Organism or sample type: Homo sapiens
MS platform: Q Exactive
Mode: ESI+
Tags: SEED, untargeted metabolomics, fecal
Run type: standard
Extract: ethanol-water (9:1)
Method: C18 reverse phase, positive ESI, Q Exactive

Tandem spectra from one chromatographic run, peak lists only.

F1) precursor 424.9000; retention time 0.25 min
90.9767:100 158.9645:3 220.9347:63 221.9387:2 288.9214:36 289.9251:3

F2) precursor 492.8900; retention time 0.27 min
80.9480:3 90.9767:85 158.9645:9 220.9347:77 226.9514:3 288.9214:100 289.9247:4

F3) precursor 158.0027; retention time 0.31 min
55.9349:11 56.9653:4 69.0701:4 74.9380:4 78.9972:9 79.0215:32 84.9598:47 88.9686:3 90.9476:3 90.9767:9 95.0854:5 97.0077:34 97.0648:9 102.0912:3 102.9704:9 106.9920:53 107.9508:4 111.0806:7 111.9685:7 113.0597:3 115.9641:12 116.9622:4 117.9597:8 120.9809:4 125.0025:100 128.9508:15 130.0080:3 130.9824:4 134.9723:4 135.9457:8 139.0753:3 140.1068:5 141.0910:5 144.9978:4 146.9613:9 153.9560:6

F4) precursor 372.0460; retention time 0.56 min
91.0575:3 232.0735:27 233.0764:4 260.0682:100 261.0715:17 278.0786:3 304.0574:3

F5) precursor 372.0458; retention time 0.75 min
73.0473:12 89.0598:10 90.9766:3 91.0573:37 232.0735:47 232.0956:3 233.0775:4 260.0681:100 261.0715:17 277.8477:2 278.0785:16 285.0086:15 286.0107:5 297.6925:2 303.0194:3 304.0553:3 355.0711:10

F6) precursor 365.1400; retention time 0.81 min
89.9730:5 90.9769:8 155.1853:5 192.1023:69 217.1102:6 265.0421:7 290.1385:12 323.7947:6 365.1365:100

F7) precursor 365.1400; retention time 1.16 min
90.9768:7 117.8674:6 163.0992:47 244.0984:8 288.0867:58 316.1172:10 322.9225:5 334.1287:54 350.0060:5 365.1361:100

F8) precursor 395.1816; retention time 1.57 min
65.8947:4 118.0151:3 178.0867:14 180.1007:6 181.1071:4 186.8131:3 188.1068:6 216.1066:3 228.0658:15 228.1024:5 236.1278:4 246.0764:4 256.0973:25 270.1117:4 274.1083:20 309.8831:4 318.0973:100 319.1017:8 332.1147:7 336.1087:8 350.1238:82 351.1265:16

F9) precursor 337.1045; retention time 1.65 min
101.0597:3 188.1075:7 189.1149:5 190.1224:3 216.1022:18 220.1332:3 233.1048:3 234.1130:7 234.1493:2 248.1278:8 262.1436:100 294.1693:19 337.1045:70

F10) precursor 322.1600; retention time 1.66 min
59.9062:6 192.1015:100 193.1057:8 216.1019:9 217.1089:24 218.1189:13 244.0968:23 262.1044:7 290.1385:62 291.1414:8

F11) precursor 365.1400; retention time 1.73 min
90.9765:2 191.0944:10 206.1177:100 365.1360:39

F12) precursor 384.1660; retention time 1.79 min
50.8993:5 89.0269:6 109.0937:7 159.1283:6 178.0867:13 192.1023:13 294.3302:6 384.1656:100
